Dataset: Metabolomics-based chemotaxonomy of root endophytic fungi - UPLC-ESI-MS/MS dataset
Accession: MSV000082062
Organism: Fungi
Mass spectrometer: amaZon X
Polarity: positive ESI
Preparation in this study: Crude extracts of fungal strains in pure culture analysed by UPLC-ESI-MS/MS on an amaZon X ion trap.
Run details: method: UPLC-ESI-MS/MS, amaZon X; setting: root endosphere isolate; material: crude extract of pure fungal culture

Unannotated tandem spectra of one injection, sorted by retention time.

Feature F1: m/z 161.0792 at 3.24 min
114.958 (7807)
133.020 (283)
141.147 (5170)
141.984 (9999)

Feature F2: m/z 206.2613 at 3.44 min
120.079 (6469)
121.048 (206)
130.991 (2397)
146.071 (9999)
149.023 (374)
163.020 (468)
172.928 (620)
178.116 (2362)
186.050 (281)
187.002 (1732)
198.022 (392)

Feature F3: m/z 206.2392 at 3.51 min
112.116 (916)
117.021 (826)
121.018 (690)
142.928 (2229)
146.105 (3254)
147.053 (1356)
179.010 (3698)
186.914 (9999)
198.993 (1115)

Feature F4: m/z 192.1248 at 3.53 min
144.959 (9999)
147.958 (5478)
148.896 (7509)
150.878 (9994)
163.084 (5727)
173.019 (1553)

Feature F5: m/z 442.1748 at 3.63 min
405.985 (7958)
406.980 (2193)
407.962 (300)
423.029 (303)
423.967 (9999)
424.975 (2387)
425.955 (510)

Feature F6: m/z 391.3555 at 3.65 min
207.059 (9999)
208.078 (1337)
216.029 (1433)
230.097 (262)
298.976 (250)
300.083 (5590)
333.026 (305)
343.019 (581)
361.089 (1527)
374.050 (483)
375.077 (1410)

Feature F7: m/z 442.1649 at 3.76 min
279.014 (770)
348.986 (427)
382.887 (411)
383.975 (631)
392.008 (800)
392.891 (402)
395.056 (395)
395.944 (421)
396.967 (583)
405.939 (4394)
406.942 (1570)
409.014 (696)
410.019 (572)
410.973 (2632)
411.151 (482)
411.970 (2109)
413.085 (1243)
417.399 (527)
423.107 (2580)
423.965 (9999)
424.997 (3215)
425.979 (1378)

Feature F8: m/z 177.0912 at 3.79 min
147.080 (457)
157.132 (597)
157.992 (362)
158.994 (9999)

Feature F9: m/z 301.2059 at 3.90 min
194.012 (873)
210.989 (242)
236.981 (462)
240.984 (7109)
241.988 (754)
256.972 (381)
264.946 (1461)
282.096 (329)
282.992 (9999)
284.004 (1003)

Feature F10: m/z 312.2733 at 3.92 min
145.076 (5722)
145.992 (669)
161.085 (597)
165.991 (346)
175.075 (809)
176.075 (378)
177.030 (9999)
178.023 (1003)
185.100 (319)
188.021 (5580)
188.998 (558)
217.944 (363)
239.068 (345)
249.021 (367)
252.930 (345)
256.021 (371)
267.092 (525)
283.209 (699)
292.096 (524)
293.133 (732)
294.110 (797)
295.047 (975)

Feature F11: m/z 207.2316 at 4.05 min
111.145 (638)
133.147 (650)
147.116 (940)
151.178 (1097)
161.023 (1245)
162.895 (507)
164.897 (1111)
176.991 (865)
178.943 (9999)
187.094 (3361)
189.060 (2734)

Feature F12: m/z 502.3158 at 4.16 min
396.013 (1394)
398.993 (2021)
411.047 (1429)
412.972 (1590)
414.955 (1723)
427.020 (1742)
439.108 (2182)
442.025 (1341)
442.966 (1278)
456.970 (1483)
458.001 (2610)
465.985 (2385)
466.929 (1761)
467.947 (2074)
472.012 (1319)
479.579 (1376)
482.811 (2737)
483.085 (9999)
484.107 (4057)
484.976 (5458)
485.163 (1628)
485.981 (4829)
